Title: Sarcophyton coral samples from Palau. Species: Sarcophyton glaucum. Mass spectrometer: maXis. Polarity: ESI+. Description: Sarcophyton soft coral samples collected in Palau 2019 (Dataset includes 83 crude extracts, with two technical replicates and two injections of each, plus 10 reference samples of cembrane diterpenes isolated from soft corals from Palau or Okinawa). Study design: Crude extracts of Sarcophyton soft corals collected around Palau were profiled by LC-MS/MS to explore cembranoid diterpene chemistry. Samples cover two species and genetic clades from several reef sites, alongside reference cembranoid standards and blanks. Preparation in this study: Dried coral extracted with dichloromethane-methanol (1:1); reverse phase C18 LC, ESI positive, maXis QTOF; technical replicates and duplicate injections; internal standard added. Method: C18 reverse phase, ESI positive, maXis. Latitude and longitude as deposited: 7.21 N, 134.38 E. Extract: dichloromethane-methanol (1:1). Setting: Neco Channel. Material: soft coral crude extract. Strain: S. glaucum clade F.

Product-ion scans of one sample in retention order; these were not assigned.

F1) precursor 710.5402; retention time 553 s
710.539	100.0
708.512	2.2
708.171	5.2
707.498	1.9
707.171	3.6
648.544	1.9
647.541	11.4
646.539	29.0
530.488	2.6
454.291	7.0
390.289	10.7
277.255	2.0
276.253	10.6
272.242	1.9

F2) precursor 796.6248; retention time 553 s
796.622	7.3
185.054	4.4
184.051	100.0
132.073	3.7
104.074	6.7

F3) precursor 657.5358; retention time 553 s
655.576	10.7
655.459	18.7
654.566	19.4
534.486	15.6
519.492	39.8
518.492	100.0
516.474	9.5
501.488	30.2
500.478	65.5
341.199	15.5
334.299	9.7
280.250	14.0
263.242	13.3
262.238	36.3

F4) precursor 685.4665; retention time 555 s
685.467	100.0
682.600	2.5
627.458	0.9
626.445	2.0
625.446	6.2
430.221	3.0
429.219	8.8
387.205	2.6
370.199	3.3
369.195	19.5
329.199	1.7
297.173	1.5
213.108	0.9
169.972	1.4

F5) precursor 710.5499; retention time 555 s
710.540	77.0
708.163	9.5
647.546	14.3
646.538	21.8
532.504	9.5
531.493	10.3
530.489	25.5
390.290	15.2
368.311	10.0
294.269	10.9
277.256	22.3
276.254	100.0
272.242	12.5
259.227	13.5

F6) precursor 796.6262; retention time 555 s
796.625	6.9
185.054	4.2
184.051	100.0
132.073	3.9
104.075	6.9

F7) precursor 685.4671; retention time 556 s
685.466	100.0
683.601	1.9
683.498	1.6
682.597	5.4
626.450	2.8
625.445	7.8
430.224	2.9
429.219	10.8
387.205	1.6
370.200	4.5
369.194	19.5
350.296	2.7
329.198	2.9
169.971	3.4

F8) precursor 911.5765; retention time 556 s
911.576	100.0
908.754	0.8
749.523	1.0
687.480	1.0
661.372	0.9
660.369	2.1
659.362	6.9
656.335	0.9
655.331	2.9
518.349	2.0
313.263	1.1
207.978	0.7
184.051	0.7
132.074	1.1

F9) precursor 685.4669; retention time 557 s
685.467	100.0
683.605	1.8
682.601	3.9
626.447	2.2
625.443	6.2
430.219	2.0
429.218	8.8
387.204	2.7
370.198	5.2
369.195	19.1
350.292	3.4
297.176	1.3
213.106	1.2
169.971	2.0

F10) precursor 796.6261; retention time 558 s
796.624	6.3
185.054	7.2
184.051	100.0
104.075	5.4

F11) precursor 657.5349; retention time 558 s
655.452	16.6
654.563	15.9
533.508	13.3
532.506	38.7
519.493	39.5
518.491	100.0
515.499	13.3
514.498	26.4
501.483	30.7
500.480	62.4
334.299	22.7
280.249	22.0
276.254	17.5
262.238	35.9

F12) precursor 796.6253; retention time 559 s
796.626	7.5
185.054	5.5
184.051	100.0
104.075	4.2

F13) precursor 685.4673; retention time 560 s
685.465	100.0
683.601	8.6
683.485	25.2
682.597	37.0
682.508	7.9
430.219	8.6
429.220	17.3
414.294	18.8
385.224	7.6
369.197	15.0
351.298	15.1
350.295	56.6
169.972	19.6
108.016	25.0

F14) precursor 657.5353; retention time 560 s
655.466	27.9
654.567	30.0
533.510	31.3
532.505	81.7
519.492	42.5
518.491	100.0
515.500	30.4
514.494	54.6
501.484	24.3
500.479	84.5
341.200	21.4
334.300	37.2
276.253	36.3
262.239	38.9

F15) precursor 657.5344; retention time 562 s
655.452	38.0
597.451	32.7
533.511	42.4
532.507	100.0
519.491	24.3
518.489	59.2
515.501	35.1
514.497	70.8
501.480	22.5
500.479	60.8
341.197	24.5
334.299	45.5
276.255	52.9
262.237	32.3

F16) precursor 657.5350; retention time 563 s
655.455	51.0
534.502	17.9
533.511	50.2
532.505	100.0
519.495	30.0
518.494	54.9
515.498	30.0
514.494	94.6
500.480	55.0
334.299	46.7
280.250	20.0
276.254	61.3
262.239	26.7
151.050	26.4

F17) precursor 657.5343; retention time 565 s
655.458	21.1
533.510	42.5
532.506	100.0
519.493	19.0
518.489	43.0
515.500	33.1
514.496	86.4
500.477	34.0
334.299	34.3
280.250	17.5
276.255	50.8
262.237	16.5
168.077	19.9
151.049	36.4

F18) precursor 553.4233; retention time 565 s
551.630	47.6
551.407	19.6
550.628	100.0
296.319	19.8
296.285	16.9
187.128	26.0
173.111	18.3
161.109	37.6
161.071	23.9
159.092	21.5
157.073	15.5
145.074	29.8
133.071	15.5
107.053	22.1

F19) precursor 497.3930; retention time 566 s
497.392	100.0
494.562	1.6
453.320	0.6
371.268	0.7
365.155	1.2
355.184	0.6
309.094	0.9
253.026	0.7
184.056	0.6
179.120	0.6
171.094	0.6
162.884	0.7
158.941	0.6
147.092	0.6

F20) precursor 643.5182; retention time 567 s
625.505	4.8
520.503	16.5
519.493	36.8
518.490	91.4
502.490	14.1
501.482	39.9
500.479	100.0
334.301	4.5
281.253	6.5
280.249	27.7
264.253	8.7
263.240	15.5
262.237	69.6
256.247	4.7

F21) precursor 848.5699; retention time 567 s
668.607	24.8
667.601	71.1
665.582	23.8
664.561	22.9
663.556	47.3
632.536	47.2
631.530	100.0
392.234	13.2
309.303	18.2
305.198	40.2
253.272	18.0
184.051	36.9
169.171	13.8
85.066	17.3

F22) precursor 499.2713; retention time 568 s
499.269	81.7
497.390	100.0
497.279	8.4
361.264	4.4
262.229	4.7
258.718	4.4
184.866	8.6
181.033	6.3
177.112	4.4
146.067	4.2
133.073	4.4

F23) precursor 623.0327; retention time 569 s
623.031	100.0
558.015	29.5
541.007	11.6
540.004	86.6
477.985	30.7
475.989	15.8
455.981	17.2
415.966	12.5
413.972	11.0
393.962	19.1
373.955	4.4
351.950	5.1
331.942	12.0
290.914	4.3

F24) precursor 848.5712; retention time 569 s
668.607	24.5
667.604	86.2
665.583	32.3
664.560	26.8
663.556	46.9
632.534	53.4
631.532	100.0
392.237	17.3
309.303	16.2
306.203	13.0
305.199	43.4
253.273	18.9
184.051	45.8
85.065	16.2

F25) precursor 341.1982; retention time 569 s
341.199	100.0
339.180	12.3
285.209	5.0
196.102	4.5
175.121	5.0
149.069	5.3
147.092	5.0
135.051	6.3
133.073	5.5
119.054	6.7
107.057	6.6

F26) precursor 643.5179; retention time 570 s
641.463	5.2
625.505	5.9
521.509	5.4
520.503	18.8
519.493	35.9
518.490	99.1
502.492	18.5
501.482	37.6
500.479	100.0
281.254	5.2
280.249	29.3
264.252	11.8
263.241	14.9
262.237	70.5

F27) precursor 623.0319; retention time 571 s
623.032	100.0
558.015	24.6
541.009	12.7
540.003	77.0
477.986	31.5
475.988	19.5
455.982	15.8
415.967	12.5
413.969	11.8
393.961	16.9
351.950	5.6
333.939	4.5
331.944	7.0
289.930	5.2

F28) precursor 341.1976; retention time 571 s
341.196	100.0
339.180	11.3
300.218	6.1
285.206	8.1
185.102	5.9
177.142	7.9
171.093	6.0
157.074	7.5
145.071	11.0
121.073	9.5
119.055	9.4
105.039	6.6
93.034	6.1
88.039	6.1

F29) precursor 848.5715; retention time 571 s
668.604	27.2
667.603	96.5
665.585	31.0
664.560	24.4
663.557	45.7
632.536	54.0
631.529	100.0
392.233	16.3
309.303	17.8
305.198	44.5
184.050	45.4
141.136	14.7
127.119	15.4
85.066	24.8

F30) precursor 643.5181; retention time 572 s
641.468	5.9
521.508	5.2
520.504	19.2
519.493	40.0
518.490	100.0
503.498	6.4
502.491	20.8
501.482	33.1
500.479	87.6
281.253	5.5
280.249	29.4
264.252	13.6
263.241	15.7
262.237	68.4

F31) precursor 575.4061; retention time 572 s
575.405	100.0
573.441	3.3
572.432	1.6
324.192	2.9
323.185	6.2
318.201	0.7
317.199	1.3
187.122	0.8
183.095	0.7
175.090	0.7
133.072	0.9
131.058	0.7
121.071	1.5
105.039	0.8

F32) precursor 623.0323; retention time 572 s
623.032	100.0
558.015	25.6
541.004	7.5
540.003	76.5
477.986	29.2
475.989	16.7
457.981	5.5
455.981	16.1
415.963	10.1
413.971	10.5
393.962	18.4
351.950	4.9
331.942	9.4
289.929	4.9

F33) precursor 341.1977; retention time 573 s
341.197	100.0
339.181	6.9
280.248	3.3
187.129	3.9

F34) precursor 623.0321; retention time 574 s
623.032	100.0
558.014	31.0
541.010	11.0
540.004	98.0
477.986	37.2
475.988	23.0
457.978	7.9
455.983	19.8
415.967	13.4
413.968	17.6
393.962	22.5
351.951	6.6
331.943	11.6
289.930	5.7

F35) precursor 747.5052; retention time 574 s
747.505	100.0
745.590	2.9
744.596	5.3
603.534	3.7
498.307	3.6
497.304	17.9
491.259	7.8
353.294	3.7
185.055	6.5
184.051	88.3

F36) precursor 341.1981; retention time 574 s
341.196	100.0
339.182	9.3
283.189	4.4
198.987	4.3
149.070	8.8
135.088	4.3
131.059	5.1
119.056	6.8
117.039	5.3
115.937	4.5
105.039	5.7
95.016	6.4

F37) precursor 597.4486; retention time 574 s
597.448	100.0
595.431	51.4
594.418	5.6
579.433	1.6
344.214	1.9
343.213	17.5
343.176	2.1
342.202	12.5
341.198	40.8
340.185	4.0
339.182	24.6
319.215	3.8
123.051	1.9

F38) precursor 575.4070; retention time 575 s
575.409	100.0
573.504	16.5
573.449	56.2
572.440	13.1
327.216	7.3
325.203	17.9
323.184	7.6
317.191	14.0
293.193	9.8
225.144	9.3
199.128	11.8
157.074	8.6
145.075	8.7
95.052	6.7

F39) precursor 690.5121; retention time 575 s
690.511	100.0
688.485	4.0
687.476	5.5
628.516	3.4
627.516	12.7
626.512	28.1
469.394	1.4
440.297	2.2
439.297	7.6
438.295	31.9
376.311	1.6
375.298	4.2
374.294	16.8
169.970	1.1

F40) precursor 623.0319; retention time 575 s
623.032	100.0
621.455	4.6
558.015	25.2
541.006	10.0
540.003	76.4
477.983	28.5
475.989	14.4
455.984	12.3
415.965	11.6
413.968	13.4
393.964	19.7
351.948	5.0
331.944	8.1
289.927	4.6

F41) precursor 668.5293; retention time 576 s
666.500	12.7
665.502	15.6
559.483	8.5
558.481	19.0
541.477	9.6
540.472	17.5
417.315	7.5
416.312	38.1
353.315	31.6
352.310	100.0
334.298	6.8
261.095	7.2
147.986	26.9
108.016	22.6

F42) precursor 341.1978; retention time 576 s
341.198	100.0
339.178	6.8
282.303	7.4
212.136	7.4
211.132	5.8
145.073	5.4
121.071	8.0

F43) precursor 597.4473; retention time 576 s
597.449	100.0
595.431	66.8
594.419	10.6
551.435	2.3
441.327	2.9
344.222	4.1
343.213	19.8
343.180	2.5
342.203	6.4
341.199	38.1
340.185	3.3
339.182	20.0
323.186	4.4
184.053	2.2

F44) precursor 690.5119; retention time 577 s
690.512	100.0
688.484	14.1
687.479	25.3
628.515	3.4
627.519	15.3
626.513	27.3
490.457	3.3
440.292	4.1
439.299	10.7
438.297	35.4
375.296	4.2
374.294	20.4
325.260	3.7
169.973	6.9

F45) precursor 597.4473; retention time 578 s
597.447	100.0
595.433	89.9
594.420	8.7
343.213	19.2
342.199	10.8
341.198	36.8
339.181	26.5
323.186	6.7
299.189	3.0

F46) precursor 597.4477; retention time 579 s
597.448	100.0
595.432	95.0
594.423	4.9
475.372	3.6
343.214	11.2
342.205	7.1
341.199	35.3
340.187	5.3
339.183	27.4
299.185	3.5
173.108	3.6

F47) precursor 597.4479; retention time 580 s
597.447	99.6
595.432	100.0
594.420	4.8
581.453	3.0
343.212	7.2
342.202	6.7
341.199	21.7
340.186	3.3
339.182	21.3

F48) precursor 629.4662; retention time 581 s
629.466	23.6
627.439	100.0
626.532	3.2
373.224	5.6

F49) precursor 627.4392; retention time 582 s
627.438	100.0
625.509	1.8
625.438	3.5
624.518	4.9
624.469	1.2
624.034	5.1
568.440	1.0
567.436	2.1
373.225	5.2
371.210	3.2
327.216	1.2
325.204	1.7
323.188	3.3
311.209	1.1

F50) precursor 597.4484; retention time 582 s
597.448	100.0
595.432	71.4
594.422	7.2
553.455	2.2
343.212	8.0
342.201	6.8
341.198	21.4
340.184	5.5
339.183	17.5
323.188	3.9

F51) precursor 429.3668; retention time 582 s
429.364	12.3
427.297	10.7
427.204	10.6
367.182	9.4
219.118	7.0
205.101	15.8
191.084	10.7
177.068	20.8
175.087	9.1
166.071	12.6
165.067	100.0
163.086	14.4
149.070	9.5
137.068	4.6

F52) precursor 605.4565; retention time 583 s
603.456	100.0
602.445	33.0
585.448	20.2
353.252	9.4
352.244	14.4
351.241	47.7
346.231	8.0
346.187	14.4
283.194	8.5
185.108	10.5
173.112	8.7
159.092	11.5
123.050	7.7
107.052	8.1

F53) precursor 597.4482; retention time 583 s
597.448	100.0
595.433	59.9
594.421	6.9
579.436	1.9
577.422	1.8
344.214	3.6
343.212	11.2
342.205	7.8
341.199	37.1
340.189	3.3
339.181	13.5
323.184	5.7
277.164	1.8
159.055	3.3

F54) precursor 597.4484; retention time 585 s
597.448	100.0
595.432	54.4
594.418	6.1
344.218	1.7
343.213	10.7
342.201	8.7
341.198	34.6
340.188	3.4
339.183	10.5
323.187	3.4

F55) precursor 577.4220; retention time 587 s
577.423	100.0
575.409	10.0
574.448	3.8
574.409	2.8
325.200	10.9
324.188	2.1
323.185	17.8
321.172	2.1
319.214	2.3
303.221	2.4
243.193	2.1
189.144	2.3
175.087	2.1
121.070	2.8

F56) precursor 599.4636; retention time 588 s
599.463	100.0
597.446	73.7
596.436	13.0
583.469	2.5
581.454	2.9
555.474	3.1
345.226	2.4
344.216	6.5
343.213	28.6
342.203	4.3
341.198	24.2
340.185	3.9
339.180	2.3

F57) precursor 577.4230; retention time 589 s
577.421	100.0
575.456	4.9
575.406	14.2
574.459	4.7
376.313	2.9
325.203	14.3
323.187	17.0
280.246	4.1
260.221	7.7
187.126	2.6
159.091	4.3
133.072	3.2
121.070	3.0
81.036	2.5

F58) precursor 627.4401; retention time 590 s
627.441	100.0
625.521	2.9
625.445	9.4
624.515	5.2
624.032	7.5
373.227	3.7
372.216	1.8
371.212	6.5
369.195	3.5
341.202	2.1
325.203	2.7
323.186	3.1
311.211	1.5
84.993	2.9

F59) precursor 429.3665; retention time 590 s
429.368	13.8
367.178	5.3
219.119	8.4
205.101	19.2
191.085	18.2
177.067	16.0
175.087	4.3
173.072	5.2
167.046	15.9
166.070	12.7
165.067	100.0
163.087	22.0
151.049	6.6
149.070	10.5

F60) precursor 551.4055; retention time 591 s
551.405	100.0
323.185	6.6
299.185	2.3
297.322	2.9
296.317	6.6
281.250	2.5
280.247	5.0
263.240	4.8
262.236	30.3
250.238	5.8
225.022	2.1
169.079	1.8
161.110	2.2
83.031	1.8

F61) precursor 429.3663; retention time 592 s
429.364	10.8
427.296	5.2
427.203	5.2
219.118	9.5
205.102	13.2
191.085	15.0
177.105	4.6
177.067	18.8
167.046	5.0
166.070	9.8
165.066	100.0
163.086	13.9
151.048	5.6
149.069	10.8

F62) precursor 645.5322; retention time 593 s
643.481	27.1
642.486	20.5
521.508	37.7
520.504	100.0
519.494	20.7
518.489	93.7
503.500	39.4
502.495	94.4
501.481	33.9
500.478	90.4
280.250	52.0
265.253	16.2
264.252	72.6
262.237	52.9

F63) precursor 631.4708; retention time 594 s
631.470	100.0
629.469	18.9
628.461	11.7
627.465	1.3
375.239	1.4
373.223	4.6
372.217	1.2
371.214	1.0
369.345	1.1
357.201	1.2
328.220	0.9
327.220	1.5
325.201	1.6
161.105	1.0

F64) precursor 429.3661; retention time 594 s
429.371	9.2
427.296	10.5
427.200	18.1
368.185	5.5
367.176	18.7
233.134	6.5
219.115	6.1
205.101	18.1
191.084	14.1
177.068	16.8
166.070	8.1
165.066	100.0
163.087	17.6
149.071	8.2

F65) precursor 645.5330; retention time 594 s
643.458	30.3
642.476	15.1
521.512	31.0
520.505	98.0
519.493	29.6
518.490	92.7
503.497	45.1
502.496	100.0
501.483	31.1
500.480	88.1
280.248	49.3
265.258	14.0
264.253	93.3
262.237	56.8

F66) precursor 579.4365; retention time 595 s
579.437	100.0
577.421	52.2
576.423	2.5
327.219	5.4
327.180	2.5
326.199	3.1
325.202	8.5
324.190	5.8
323.187	21.6
267.195	2.4
159.093	2.8
147.089	3.3
135.087	2.6
133.073	3.6

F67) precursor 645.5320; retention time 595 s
643.452	48.7
642.482	12.4
521.510	46.8
520.505	100.0
519.494	23.0
518.490	87.8
503.496	35.2
502.496	94.9
501.481	27.2
500.479	73.6
280.248	53.9
265.254	13.0
264.253	82.4
262.237	55.2

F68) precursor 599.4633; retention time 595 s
599.463	100.0
597.449	62.5
596.437	10.0
344.216	2.9
343.214	22.3
342.200	3.6
341.198	15.8

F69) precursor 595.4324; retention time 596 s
595.432	100.0
593.510	6.0
593.419	27.6
592.502	10.2
592.436	4.6
577.418	4.7
343.213	35.3
342.201	9.5
341.196	40.1
340.181	7.2
339.184	29.8
337.167	5.4
323.186	17.4
321.172	6.1

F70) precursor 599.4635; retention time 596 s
599.463	100.0
597.447	80.8
596.437	9.1
344.218	3.5
343.213	22.0
342.201	2.9
341.199	10.5
340.182	2.6

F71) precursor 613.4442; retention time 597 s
613.444	100.0
611.453	6.7
610.441	1.9
596.437	2.8
595.433	5.2
359.210	2.2
358.196	5.3
357.193	17.9
355.208	1.0
354.196	1.0
340.193	0.9
339.183	3.9
261.093	2.3
93.034	0.9

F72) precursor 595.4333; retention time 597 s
595.433	100.0
593.417	20.9
592.674	4.1
592.446	4.5
592.418	5.1
577.422	4.0
343.215	23.2
342.202	7.9
341.198	39.5
340.187	10.9
339.183	40.6
323.187	12.0
321.171	6.4
237.056	3.9

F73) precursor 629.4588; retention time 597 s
629.458	100.0
627.458	45.2
626.535	11.9
626.448	7.4
374.224	3.0
373.226	9.9
372.215	3.0
371.211	9.6
371.173	4.7
369.341	2.6
341.200	2.4
325.204	4.2
122.068	2.1
84.993	2.4

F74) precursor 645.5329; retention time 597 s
643.462	40.9
642.477	15.3
521.509	36.4
520.505	100.0
519.491	22.3
518.488	64.6
503.498	34.1
502.494	91.0
501.485	22.4
500.480	74.4
341.196	13.6
280.249	45.1
264.252	90.0
262.238	44.8

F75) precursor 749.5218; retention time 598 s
749.522	100.0
581.452	1.5
579.439	2.9
499.313	1.1
498.309	5.5
497.304	18.4
494.277	2.3
493.275	8.3
428.368	1.1
361.262	1.0
313.263	2.5
239.219	1.4
185.056	1.1
184.051	8.6

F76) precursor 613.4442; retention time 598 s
613.445	100.0
611.457	7.8
610.451	3.9
596.436	2.7
595.435	7.4
555.404	1.8
359.214	3.0
358.197	5.7
357.194	19.2
355.213	1.6
355.176	1.5
340.182	1.1
339.184	5.3
261.093	1.7

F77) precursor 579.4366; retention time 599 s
579.438	100.0
577.422	57.0
327.219	5.9
325.202	7.5
324.190	5.6
323.187	23.3
161.109	1.9
135.089	1.8
133.073	2.0
109.071	2.9

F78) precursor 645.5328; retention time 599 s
643.487	36.6
642.480	33.6
521.508	52.5
520.505	99.1
519.494	27.0
518.489	68.8
503.502	33.0
502.495	100.0
501.486	20.5
500.480	68.6
280.249	52.7
265.258	22.0
264.253	87.2
262.238	46.8

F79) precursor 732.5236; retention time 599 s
732.523	100.0
730.602	11.9
730.541	17.4
729.549	18.9
669.524	17.6
668.526	37.1
481.307	10.1
480.307	40.0
416.308	31.5
384.366	16.0
383.358	37.4
321.300	16.8
184.052	10.7
175.124	12.4

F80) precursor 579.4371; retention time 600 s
579.437	100.0
577.421	53.8
576.406	2.3
327.217	4.5
325.203	8.2
324.188	4.8
323.187	22.6
147.088	2.4
145.074	1.8
133.074	1.7
119.054	2.4
107.053	2.6
93.036	2.0

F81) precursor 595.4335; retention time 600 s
595.433	100.0
593.519	2.9
593.416	16.7
592.676	2.2
592.463	5.1
592.419	3.9
343.216	7.7
342.200	3.6
341.196	10.2
340.186	10.9
339.182	35.8
337.165	3.4
337.132	5.7
325.204	2.6

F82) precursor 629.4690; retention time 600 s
629.463	93.0
627.537	7.2
627.459	100.0
626.536	15.1
626.476	8.0
626.453	7.8
567.438	3.5
374.227	4.6
373.225	14.6
372.212	6.0
371.210	21.5
327.216	4.3
326.215	3.4
325.202	9.1

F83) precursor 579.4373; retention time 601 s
579.437	100.0
577.420	13.2
544.444	1.8
327.218	3.3
325.203	4.9
324.187	3.3
323.187	15.8
321.171	1.4
173.109	1.4
151.085	1.3
133.072	1.4
121.071	0.9
107.053	1.5
93.036	1.4

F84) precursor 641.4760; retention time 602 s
641.476	100.0
639.458	28.8
638.451	13.5
581.452	21.8
579.438	13.0
520.504	22.9
518.491	22.0
502.494	26.2
500.481	24.8
385.226	15.6
383.213	13.1
352.312	13.5
264.254	22.5
262.237	18.2

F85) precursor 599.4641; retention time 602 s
599.463	100.0
597.447	45.0
596.438	29.0
345.226	3.6
344.217	7.2
343.214	24.4
342.200	2.6
341.197	10.7
340.185	2.8
339.181	2.6
323.182	1.5

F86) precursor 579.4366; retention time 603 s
579.437	100.0
577.422	29.5
576.417	1.4
327.218	4.1
327.182	0.9
325.204	7.0
324.189	2.3
323.187	16.1
321.171	4.0
185.111	1.0
173.109	1.0
135.089	1.0
119.055	1.0

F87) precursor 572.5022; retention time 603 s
570.507	43.9
570.456	84.6
569.449	100.0
315.215	38.4
315.179	41.5
313.202	88.0
286.223	40.6
280.248	85.6
274.240	56.1
257.211	59.3
159.093	54.5
145.074	45.1
119.056	47.5
95.053	36.4

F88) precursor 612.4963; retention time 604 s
612.496	100.0
610.453	17.8
610.076	3.5
609.674	4.0
609.447	24.9
359.212	4.6
357.230	5.9
357.189	3.6
356.219	3.5
355.213	11.6
341.196	4.1
339.184	5.4
282.265	5.2
161.108	4.1

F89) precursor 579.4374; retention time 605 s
579.436	100.0
577.421	31.6
327.217	1.7
326.209	1.8
325.202	8.6
324.190	3.1
323.186	10.9
322.174	1.4
321.172	6.4
267.194	1.1
159.092	1.0
133.074	1.2

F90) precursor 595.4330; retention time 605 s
595.432	100.0
593.450	2.3
593.416	2.1
592.443	1.5
577.430	0.5
343.213	1.0
342.203	1.0
341.198	3.0
340.188	1.6
339.183	5.3
337.170	0.9

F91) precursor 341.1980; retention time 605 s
341.198	100.0
339.183	8.6
147.090	5.0
109.032	4.3
